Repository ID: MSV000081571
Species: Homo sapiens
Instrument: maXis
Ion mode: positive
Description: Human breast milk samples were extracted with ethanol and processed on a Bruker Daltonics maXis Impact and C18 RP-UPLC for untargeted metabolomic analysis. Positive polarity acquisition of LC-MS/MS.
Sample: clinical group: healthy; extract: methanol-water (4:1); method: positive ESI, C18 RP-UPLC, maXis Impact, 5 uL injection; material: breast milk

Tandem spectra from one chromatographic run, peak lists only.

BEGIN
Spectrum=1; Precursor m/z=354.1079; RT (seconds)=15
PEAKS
161.0280 (25) / 173.0276 (25) / 175.0485 (16) / 185.0297 (30) / 187.0446 (25)
203.0385 (16) / 245.0496 (100) / 263.0582 (37) / 264.0587 (15) / 305.0707 (25)
END

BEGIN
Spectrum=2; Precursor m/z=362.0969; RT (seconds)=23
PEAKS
97.0307 (20) / 127.0394 (22) / 182.0319 (39) / 191.0385 (100) / 200.0412 (22)
201.0049 (23) / 219.0151 (36) / 261.0292 (47) / 279.0396 (46) / 321.0495 (21)
END

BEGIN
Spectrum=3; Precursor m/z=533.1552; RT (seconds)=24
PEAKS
182.0333 (20) / 191.0387 (36) / 200.0421 (25) / 263.0595 (29) / 272.0656 (42)
279.0400 (11) / 281.0717 (24) / 321.0474 (12) / 353.0905 (46) / 362.0953 (100)
END

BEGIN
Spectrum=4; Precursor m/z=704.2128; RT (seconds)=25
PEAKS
163.0596 (12) / 325.1126 (5) / 353.0913 (5) / 362.0967 (35) / 365.1054 (100)
366.1096 (6)
END

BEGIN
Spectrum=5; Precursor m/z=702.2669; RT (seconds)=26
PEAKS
145.0496 (16) / 163.0600 (46) / 272.0655 (8) / 281.0720 (7) / 325.1119 (21)
343.1245 (4) / 353.0922 (16) / 362.0967 (100) / 363.0993 (7) / 365.1053 (13)
END

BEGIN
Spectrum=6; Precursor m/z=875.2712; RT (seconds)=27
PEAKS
362.0964 (100) / 363.0975 (10) / 533.1523 (11) / 533.6542 (5)
END

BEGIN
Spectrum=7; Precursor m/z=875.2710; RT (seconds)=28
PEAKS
353.0938 (5) / 362.0965 (100) / 363.0999 (11) / 533.1521 (11) / 533.6545 (6)
END

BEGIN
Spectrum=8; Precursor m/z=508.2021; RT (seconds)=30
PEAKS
120.0803 (100) / 121.0839 (10) / 131.0480 (5) / 149.0591 (7) / 166.0867 (65)
167.0866 (5) / 365.1044 (23)
END

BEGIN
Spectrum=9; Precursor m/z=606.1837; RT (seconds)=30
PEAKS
182.0351 (27) / 200.0424 (14) / 263.0588 (11) / 264.0693 (26) / 272.0638 (48)
281.0706 (37) / 321.0503 (12) / 353.0916 (44) / 362.0967 (100) / 435.1253 (54)
END

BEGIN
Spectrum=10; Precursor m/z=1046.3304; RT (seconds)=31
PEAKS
325.1137 (6) / 362.0972 (100) / 363.1012 (7) / 365.1053 (16) / 533.1544 (40)
533.6537 (22) / 534.1579 (7)
END

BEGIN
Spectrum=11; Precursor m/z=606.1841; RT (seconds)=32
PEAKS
200.0426 (15) / 264.0651 (36) / 272.0644 (40) / 273.0779 (10) / 281.0697 (17)
344.0874 (17) / 353.0893 (34) / 362.0965 (100) / 435.1255 (71) / 436.1359 (10)
END

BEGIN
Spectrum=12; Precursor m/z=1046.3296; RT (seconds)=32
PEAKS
163.0588 (6) / 325.1102 (5) / 343.1232 (5) / 362.0959 (100) / 363.0980 (6)
365.1065 (15) / 533.1555 (46) / 533.6558 (19) / 534.1591 (8)
END

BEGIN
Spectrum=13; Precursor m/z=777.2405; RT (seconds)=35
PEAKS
276.9996 (12) / 281.0741 (5) / 353.0894 (10) / 362.0986 (61) / 397.0500 (7)
426.1234 (6) / 433.0172 (16) / 435.0215 (5) / 435.1270 (100) / 436.1285 (22)
END

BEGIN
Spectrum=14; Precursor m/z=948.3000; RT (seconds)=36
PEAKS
362.0958 (17) / 435.1262 (100) / 436.1294 (9) / 437.1227 (5) / 606.1868 (18)
END

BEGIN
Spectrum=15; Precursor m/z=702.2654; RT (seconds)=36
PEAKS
145.0489 (12) / 163.0600 (39) / 272.0678 (10) / 281.0727 (7) / 325.1126 (15)
343.1237 (4) / 353.0909 (17) / 362.0973 (100) / 363.1002 (6) / 365.1047 (18)
END

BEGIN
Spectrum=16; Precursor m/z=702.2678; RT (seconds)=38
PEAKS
145.0491 (9) / 163.0596 (29) / 272.0649 (9) / 281.0689 (5) / 325.1127 (11)
344.0904 (5) / 353.0888 (10) / 362.0969 (100) / 365.1051 (17)
END

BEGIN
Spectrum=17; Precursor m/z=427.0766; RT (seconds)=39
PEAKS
185.0126 (12) / 189.0070 (12) / 195.0182 (19) / 200.0401 (12) / 219.0179 (12)
237.0277 (20) / 261.0297 (85) / 262.0266 (22) / 279.0403 (100) / 280.0411 (15)
END

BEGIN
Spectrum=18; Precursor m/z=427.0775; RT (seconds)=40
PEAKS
135.0012 (12) / 161.0192 (10) / 189.0045 (23) / 190.0086 (10) / 195.0151 (13)
201.0060 (20) / 219.0159 (13) / 261.0264 (60) / 279.0364 (100) / 321.0474 (11)
END

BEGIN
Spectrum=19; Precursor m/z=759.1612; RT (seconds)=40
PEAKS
261.0330 (38) / 279.0399 (36) / 321.0485 (84) / 393.0667 (26) / 417.0481 (47)
435.0566 (56) / 483.1025 (100) / 543.1255 (16) / 603.1477 (48) / 604.1475 (33)
END

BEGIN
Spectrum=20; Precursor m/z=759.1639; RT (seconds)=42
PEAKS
261.0277 (21) / 279.0401 (44) / 321.0463 (57) / 365.1130 (19) / 417.0491 (20)
435.0595 (29) / 483.1010 (100) / 484.1102 (16) / 603.1407 (25) / 604.1385 (19)
END

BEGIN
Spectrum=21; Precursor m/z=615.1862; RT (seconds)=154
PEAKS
301.0722 (14) / 302.0757 (6) / 337.1042 (100) / 338.1034 (24)
END

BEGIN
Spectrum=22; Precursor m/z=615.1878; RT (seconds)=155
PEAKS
301.0715 (17) / 337.1059 (100) / 338.1077 (30)
END

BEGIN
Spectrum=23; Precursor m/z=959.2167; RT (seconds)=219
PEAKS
183.1508 (18) / 189.1225 (10) / 211.1468 (13) / 212.1581 (6) / 286.1747 (100)
287.1757 (19) / 385.2424 (11) / 805.1360 (6) / 858.4099 (8) / 858.8795 (6)
END

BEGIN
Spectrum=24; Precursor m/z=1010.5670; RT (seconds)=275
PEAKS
143.1152 (47) / 169.1348 (63) / 197.1271 (90) / 280.1685 (45) / 298.1756 (44)
325.1875 (100) / 396.2268 (64) / 426.2314 (50) / 509.3056 (51) / 862.4725 (52)
END

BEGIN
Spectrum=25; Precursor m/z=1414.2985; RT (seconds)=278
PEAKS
183.1475 (52) / 185.1652 (43) / 211.1424 (65) / 213.1579 (33) / 310.2121 (100)
354.1742 (32) / 395.3038 (43) / 423.2968 (44) / 552.3149 (46) / 1414.3043 (33)
END

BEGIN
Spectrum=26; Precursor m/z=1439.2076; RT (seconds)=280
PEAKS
323.1724 (100) / 507.2883 (34) / 784.9517 (27) / 1402.4042 (29) / 1402.5822 (38)
1402.7810 (46) / 1402.9894 (52) / 1403.1779 (53) / 1403.3855 (56) / 1403.6016 (36)
END

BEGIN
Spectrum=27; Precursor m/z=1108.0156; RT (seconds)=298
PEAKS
183.1481 (24) / 211.1432 (28) / 226.1192 (69) / 323.1708 (23) / 328.1549 (17)
345.1771 (100) / 346.1822 (24) / 436.2514 (43) / 555.3079 (27) / 780.4282 (42)
END

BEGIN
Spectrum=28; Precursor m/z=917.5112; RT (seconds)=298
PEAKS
120.0794 (22) / 183.1472 (64) / 198.1233 (30) / 211.1451 (57) / 226.1184 (100)
227.1198 (23) / 327.1652 (21) / 354.1738 (24) / 453.2444 (22) / 624.3734 (22)
END

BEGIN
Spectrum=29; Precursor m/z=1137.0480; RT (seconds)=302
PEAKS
136.0747 (19) / 183.1473 (42) / 198.1213 (18) / 211.1434 (42) / 226.1177 (100)
268.1642 (34) / 323.1700 (29) / 367.2335 (21) / 436.2544 (25) / 453.2401 (19)
END

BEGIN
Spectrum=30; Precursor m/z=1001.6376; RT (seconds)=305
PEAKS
115.0857 (17) / 169.1322 (14) / 183.1478 (45) / 211.1434 (43) / 226.1174 (100)
226.1557 (13) / 245.1261 (13) / 261.1235 (13) / 354.1801 (14) / 425.2489 (17)
END
